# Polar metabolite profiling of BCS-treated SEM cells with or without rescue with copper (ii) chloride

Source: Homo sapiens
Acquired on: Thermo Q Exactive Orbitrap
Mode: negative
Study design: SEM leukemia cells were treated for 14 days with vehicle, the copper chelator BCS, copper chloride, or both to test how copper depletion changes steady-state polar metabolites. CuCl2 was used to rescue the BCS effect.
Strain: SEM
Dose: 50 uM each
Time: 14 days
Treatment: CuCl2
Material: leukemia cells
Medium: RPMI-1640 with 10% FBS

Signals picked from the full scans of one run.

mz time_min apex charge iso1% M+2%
163.061 7.32 1.9e5 - - -
303.053 7.32 1.8e5 - - -
275.980 7.32 1.7e5 - - -
180.990 7.32 1.5e5 - - -
169.098 7.32 1.5e5 - - -
351.979 7.32 1.5e5 - - -
226.036 7.32 1.5e5 - - -
98.743 7.32 1.4e5 - - -
182.995 7.32 1.4e5 - - -
418.068 7.32 1.3e5 - - -
287.022 7.32 1.3e5 - - -
398.967 7.32 1.2e5 - - -
201.004 7.32 1.1e5 - - -
691.029 7.34 1.2e5 - - -
419.064 7.35 4.6e5 - - -
394.938 7.35 3.9e5 - - -
792.940 7.35 3.1e5 - - -
261.042 7.35 2.7e5 - - -
303.045 7.35 1.9e5 - - -
355.001 7.35 1.7e5 - - -
213.186 7.35 1.7e5 - - -
395.176 7.35 1.6e5 - - -
203.037 7.35 1.2e5 - - -
88.004 7.35 1.1e5 - - -
151.061 7.37 5.5e5 - - -
265.074 7.37 5.2e5 1 11 -
124.023 7.37 4.2e5 - - -
185.155 7.37 2.2e5 - - -
204.051 7.37 2.2e5 - - -
276.041 7.37 1.7e5 - - -
321.064 7.37 1.6e5 - - -
449.030 7.37 1.5e5 - - -
106.996 7.37 1.3e5 - - -
334.984 7.39 1.2e5 - - -
208.993 7.40 9.2e5 - - -
277.037 7.40 6.4e5 1 10 -
87.045 7.40 4.8e5 - - -
304.981 7.40 3.6e5 - - -
237.124 7.40 2.9e5 - - -
207.997 7.40 2.6e5 - - -
291.053 7.40 2.4e5 - - -
131.016 7.40 2.2e5 - - -
124.018 7.40 2.1e5 - - -
169.087 7.40 1.9e5 - - -
236.105 7.40 1.6e5 - - -
118.005 7.40 1.4e5 - - -
264.077 7.40 1.4e5 - - -
159.066 7.40 1.2e5 - - -
238.978 7.40 1.2e5 - - -
261.980 7.40 1.2e5 - - -
155.071 7.40 1.1e5 - - -
275.021 7.40 1.1e5 - - -
251.165 7.40 1.1e5 - - -
334.975 7.41 1.7e5 - - -
164.989 7.42 3.5e5 - - -
169.016 7.42 2.8e5 - - -
375.075 7.42 2.1e5 - - -
145.014 7.42 1.9e5 - - -
200.174 7.42 1.2e5 - - -
151.981 7.42 1.2e5 - - -
253.002 7.44 1.3e6 1 7 -
330.980 7.44 3.5e5 - - -
96.977 7.44 2.6e5 - - -
105.048 7.44 2.3e5 - - -
214.036 7.44 2.2e5 - - -
125.991 7.44 2.1e5 - - -
297.010 7.44 1.9e5 - - -
221.155 7.44 1.4e5 - - -
219.040 7.44 1.4e5 - - -
144.111 7.44 1.3e5 - - -
276.054 7.44 1.1e5 - - -
197.009 7.44 1.1e5 - - -
545.017 7.44 1.0e5 - - -
149.046 7.47 4.6e5 - - -
239.060 7.47 2.0e5 - - -
163.077 7.47 1.6e5 - - -
104.991 7.47 1.3e5 - - -
227.020 7.49 4.7e5 - - -
566.967 7.49 2.9e5 - - -
263.058 7.49 1.9e5 - - -
286.970 7.49 5.2e5 - - -
142.999 7.49 4.8e5 - - -
272.041 7.49 3.7e5 1 13 -
460.900 7.49 2.4e5 - - -
158.127 7.49 1.8e5 - - -
321.985 7.49 1.3e5 - - -
149.010 7.49 1.2e5 - - -
349.058 7.49 1.2e5 - - -
91.022 7.52 1.6e6 - - -
169.000 7.52 4.6e5 - - -
146.025 7.52 1.8e5 - - -
753.979 7.52 1.6e5 - - -
376.118 7.52 1.4e5 - - -
223.009 7.52 1.4e5 - - -
92.022 7.52 1.1e5 - - -
323.079 7.52 1.1e5 - - -
285.974 7.54 1.2e5 - - -
356.999 7.54 7.1e5 - - -
212.076 7.54 3.3e5 - - -
145.051 7.54 2.6e5 - - -
249.150 7.54 1.7e5 - - -
133.087 7.54 1.5e5 - - -
671.043 7.54 1.4e5 - - -
249.171 7.54 1.4e5 - - -
186.041 7.54 1.2e5 - - -
122.033 7.54 1.2e5 - - -
235.046 7.57 7.1e5 1 14 -
76.970 7.57 5.8e5 - - -
345.083 7.57 5.2e5 1 17 -
189.091 7.57 4.4e5 - - -
95.980 7.57 4.2e5 - - -
185.112 7.57 2.9e5 - - -
372.972 7.57 2.6e5 - - -
202.049 7.57 1.9e5 - - -
303.045 7.57 1.5e5 - - -
395.176 7.57 1.4e5 - - -
199.098 7.57 1.4e5 - - -
157.014 7.57 1.3e5 - - -
444.972 7.57 1.1e5 - - -
351.074 7.57 1.1e5 - - -
398.966 7.57 1.1e5 - - -
278.069 7.57 1.1e5 - - -
516.969 7.57 1.1e5 - - -
291.072 7.59 4.4e5 - - -
394.938 7.59 3.8e5 - - -
235.170 7.59 2.3e5 1 25 -
355.068 7.59 2.3e5 1 21 -
693.028 7.59 1.8e5 1 43 -
199.134 7.59 1.1e5 - - -
416.947 7.61 5.0e5 - - -
162.041 7.62 6.0e5 - - -
205.160 7.62 1.9e5 - - -
170.008 7.62 1.7e5 - - -
204.088 7.62 1.5e5 - - -
365.073 7.62 1.4e5 - - -
352.971 7.62 1.4e5 - - -
215.020 7.64 9.2e5 - - -
387.058 7.64 3.3e5 - - -
141.019 7.64 2.5e5 - - -
183.012 7.64 1.9e5 - - -
193.072 7.64 1.6e5 - - -
193.036 7.64 1.2e5 - - -
313.021 7.66 1.9e5 - - -
317.052 7.67 7.2e5 1 15 -
93.034 7.67 3.4e5 - - -
142.015 7.67 2.4e5 - - -
258.921 7.67 2.2e5 - - -
314.061 7.67 1.5e5 - - -
96.009 7.67 1.4e5 - - -
155.035 7.67 1.3e5 - - -
293.069 7.67 1.0e5 - - -
784.155 7.69 3.2e5 - - -
144.030 7.69 1.7e5 - - -
223.029 7.69 1.5e5 - - -
277.944 7.69 1.4e5 - - -
185.987 7.69 1.4e5 - - -
132.030 7.69 1.1e5 - - -
160.025 7.69 1.1e5 - - -
166.054 7.72 1.4e6 1 6 -
80.965 7.72 8.8e5 - - -
313.057 7.72 7.5e5 - - -
185.057 7.72 3.2e5 - - -
334.996 7.72 2.2e5 - - -
294.179 7.72 2.0e5 - - -
159.066 7.72 1.8e5 - - -
100.986 7.72 1.7e5 - - -
102.020 7.72 1.5e5 - - -
146.025 7.72 1.5e5 - - -
97.029 7.72 1.2e5 - - -
301.998 7.72 1.1e5 - - -
360.066 7.72 1.1e5 - - -
103.004 7.74 1.4e6 - - -
165.019 7.74 6.5e5 - - -
154.947 7.74 2.4e5 - - -
357.083 7.74 1.3e5 - - -
371.987 7.74 1.3e5 - - -
161.036 7.74 1.1e5 - - -
294.010 7.74 1.0e5 - - -
323.062 7.76 1.2e6 1 12 -
341.833 7.76 3.5e5 - - -
339.835 7.76 2.3e5 - - -
172.958 7.77 4.7e5 - - -
411.955 7.77 2.5e5 1 20 -
249.042 7.77 2.5e5 - - -
135.971 7.77 2.3e5 - - -
222.765 7.77 1.8e5 - - -
80.917 7.77 1.7e5 - - -
127.076 7.77 1.5e5 - - -
161.046 7.77 1.4e5 - - -
239.140 7.77 1.2e5 - - -
211.025 7.77 1.1e5 - - -
155.071 7.77 1.1e5 - - -
224.763 7.77 1.1e5 - - -
154.015 7.77 1.0e5 - - -
198.954 7.79 2.2e5 - - -
78.919 7.79 1.4e5 - - -
207.024 7.79 1.3e5 - - -
145.014 7.82 3.7e5 - - -
151.997 7.82 1.8e5 - - -
179.056 7.82 1.3e5 - - -
133.087 7.82 1.3e5 - - -
287.965 7.82 1.2e5 - - -
244.985 7.82 1.1e5 - - -
236.988 7.82 1.1e5 - - -
295.886 7.84 2.7e5 - - -
297.883 7.84 1.9e5 - - -
531.968 7.84 5.0e5 1 19 33
343.068 7.84 4.6e5 1 25 -
321.083 7.84 2.7e5 - - -
323.079 7.84 2.4e5 - - -
243.486 7.84 1.8e5 - - -
210.041 7.84 1.4e5 - - -
187.061 7.84 1.2e5 - - -
102.056 7.84 1.2e5 - - -
74.991 7.84 1.2e5 - - -
170.028 7.84 1.2e5 - - -
135.045 7.84 1.1e5 - - -
351.074 7.87 5.1e5 - - -
362.054 7.87 2.4e5 - - -
163.113 7.87 2.1e5 - - -
316.981 7.87 2.0e5 - - -
422.953 7.87 1.4e5 - - -
261.150 7.87 1.4e5 - - -
141.092 7.87 1.3e5 - - -
407.063 7.87 1.3e5 - - -
343.980 7.89 1.5e5 - - -
350.078 7.89 1.4e5 - - -
190.036 7.89 1.6e6 1 7 -
131.035 7.89 3.4e5 - - -
336.075 7.89 2.4e5 - - -
363.074 7.89 2.0e5 - - -
507.035 7.89 1.8e5 - - -
143.035 7.89 1.7e5 - - -
253.093 7.89 1.5e5 - - -
421.080 7.89 1.5e5 - - -
409.079 7.89 1.5e5 - - -
334.058 7.89 1.5e5 - - -
247.994 7.89 1.3e5 - - -
200.174 7.89 1.2e5 - - -
518.941 7.89 1.1e5 - - -
336.990 7.89 1.1e5 - - -
270.008 7.91 7.9e5 - - -
440.964 7.91 1.4e5 - - -
361.058 7.91 1.2e5 - - -
130.015 7.92 1.4e6 - - -
344.977 7.92 6.8e5 1 13 -
108.996 7.92 1.7e5 - - -
110.025 7.92 1.4e5 - - -
232.925 7.92 1.2e5 - - -
208.935 7.92 1.2e5 - - -
389.073 7.94 1.0e6 1 18 -
239.004 7.94 3.3e5 - - -
243.051 7.94 1.5e6 - - -
96.970 7.94 1.4e6 - - -
407.084 7.94 4.0e5 - - -
376.050 7.94 3.2e5 - - -
88.004 7.94 3.1e5 - - -
362.986 7.94 2.4e5 - - -
185.118 7.94 2.0e5 - - -
223.046 7.94 1.9e5 - - -
202.044 7.94 1.8e5 - - -
135.035 7.94 1.3e5 - - -
271.011 7.94 1.1e5 - - -
319.029 7.96 1.9e5 - - -
395.064 7.96 1.2e5 - - -
521.031 7.97 1.7e5 - - -
222.981 7.97 1.5e5 - - -
361.990 7.97 1.3e5 - - -
330.920 7.97 1.2e5 - - -
379.069 7.99 1.6e5 - - -
377.053 7.99 1.1e5 - - -
277.037 7.99 1.4e6 1 6 -
287.052 7.99 9.3e5 1 12 -
266.999 7.99 8.4e5 - - -
132.868 7.99 7.8e5 - - -
363.038 7.99 7.1e5 1 8 -
160.842 7.99 6.5e5 - - -
309.053 7.99 6.2e5 - - -
396.970 7.99 5.9e5 - - -
437.094 7.99 5.6e5 1 14 -
162.839 7.99 5.5e5 - - -
134.865 7.99 5.3e5 - - -
297.047 7.99 4.4e5 - - -
248.973 7.99 4.2e5 - - -
276.041 7.99 3.7e5 - - -
220.983 7.99 3.7e5 - - -
111.020 7.99 3.4e5 - - -
249.062 7.99 3.4e5 - - -
125.024 7.99 3.3e5 - - -
578.931 7.99 3.2e5 1 24 33
247.063 7.99 3.1e5 - - -
134.018 7.99 2.9e5 - - -
307.067 7.99 2.6e5 - - -
558.999 7.99 2.5e5 1 29 -
137.034 7.99 2.3e5 - - -
136.863 7.99 2.3e5 - - -
362.042 7.99 2.1e5 - - -
266.002 7.99 1.9e5 - - -
247.026 7.99 1.8e5 - - -
261.042 7.99 1.6e5 - - -
244.055 7.99 1.5e5 - - -
264.061 7.99 1.4e5 - - -
387.037 7.99 1.4e5 - - -
449.075 7.99 1.4e5 - - -
379.089 7.99 1.3e5 - - -
349.058 7.99 1.3e5 - - -
322.047 7.99 1.2e5 - - -
243.062 7.99 1.2e5 - - -
431.064 7.99 1.1e5 - - -
318.053 7.99 1.1e5 - - -
304.036 8.01 4.1e5 - - -
431.031 8.01 1.5e5 - - -
319.048 8.01 1.5e5 - - -
291.053 8.02 1.9e6 1 9 -
197.808 8.02 1.3e6 - - -
195.811 8.02 7.6e5 - - -
290.057 8.02 4.5e5 - - -
353.053 8.02 3.8e5 - - -
323.043 8.02 3.5e5 - - -
189.021 8.02 2.7e5 - - -
272.054 8.02 2.5e5 - - -
231.032 8.02 2.2e5 - - -
134.895 8.02 2.1e5 - - -
222.062 8.02 2.0e5 - - -
389.053 8.02 1.9e5 - - -
333.027 8.02 1.8e5 - - -
343.051 8.02 1.7e5 - - -
94.925 8.02 1.7e5 - - -
310.003 8.02 1.7e5 - - -
353.090 8.02 1.6e5 - - -
331.053 8.02 1.5e5 - - -
283.046 8.02 1.4e5 - - -
394.758 8.02 1.4e5 - - -
196.065 8.02 1.2e5 - - -
238.979 8.02 1.2e5 - - -
225.040 8.02 1.1e5 - - -
394.009 8.04 2.2e5 - - -
398.964 8.04 1.2e5 - - -
369.014 8.04 1.0e6 1 14 -
535.052 8.04 3.8e5 - - -
446.990 8.04 2.9e5 - - -
233.047 8.04 2.5e5 - - -
103.000 8.04 2.1e5 - - -
248.054 8.04 2.0e5 - - -
367.069 8.04 1.5e5 - - -
499.049 8.04 1.4e5 - - -
241.145 8.04 1.3e5 - - -
359.042 8.04 1.1e5 - - -
451.090 8.04 1.1e5 - - -
365.084 8.06 2.0e5 - - -
409.100 8.06 1.4e5 - - -
136.033 8.07 1.7e6 - - -
165.030 8.07 1.5e6 - - -
147.030 8.07 1.4e6 - - -
293.069 8.07 1.2e6 1 10 6
163.018 8.07 8.3e5 - - -
162.969 8.07 5.5e5 - - -
279.072 8.07 5.4e5 - - -
365.013 8.07 4.1e5 - - -
292.072 8.07 3.1e5 - - -
449.007 8.07 2.9e5 - - -
268.018 8.07 2.0e5 - - -
258.023 8.07 1.6e5 - - -
102.976 8.07 1.5e5 - - -
371.029 8.09 1.2e6 1 14 -
167.021 8.09 5.8e5 - - -
222.999 8.09 4.2e5 - - -
418.996 8.09 1.9e5 - - -
580.980 8.09 1.4e5 - - -
455.029 8.09 1.3e5 - - -
350.018 8.09 1.2e5 - - -
237.023 8.09 1.1e5 - - -
366.970 8.09 1.1e5 - - -
201.052 8.11 1.6e6 - - -
166.075 8.11 5.2e5 - - -
353.018 8.11 4.9e5 - - -
537.068 8.11 4.1e5 - - -
396.023 8.11 3.4e5 - - -
367.100 8.11 2.0e5 - - -
261.996 8.11 1.6e5 - - -
277.943 8.11 1.6e5 - - -
423.079 8.11 1.3e5 - - -
349.014 8.13 6.3e5 - - -
373.045 8.13 6.1e5 1 31 -
374.113 8.13 4.2e5 - - -
539.084 8.13 1.3e5 - - -
451.022 8.13 1.3e5 - - -
487.042 8.13 1.3e5 - - -
495.078 8.13 1.1e5 - - -
134.986 8.14 1.1e6 - - -
353.070 8.14 1.0e6 1 32 22
211.001 8.14 7.7e5 - - -
135.022 8.14 7.1e5 - - -
164.015 8.14 4.5e5 - - -
489.055 8.14 3.3e5 - - -
303.036 8.14 3.0e5 - - -
355.034 8.14 2.9e5 - - -
376.129 8.16 1.2e5 - - -
341.018 8.16 1.4e6 1 11 -
199.805 8.16 6.5e5 - - -
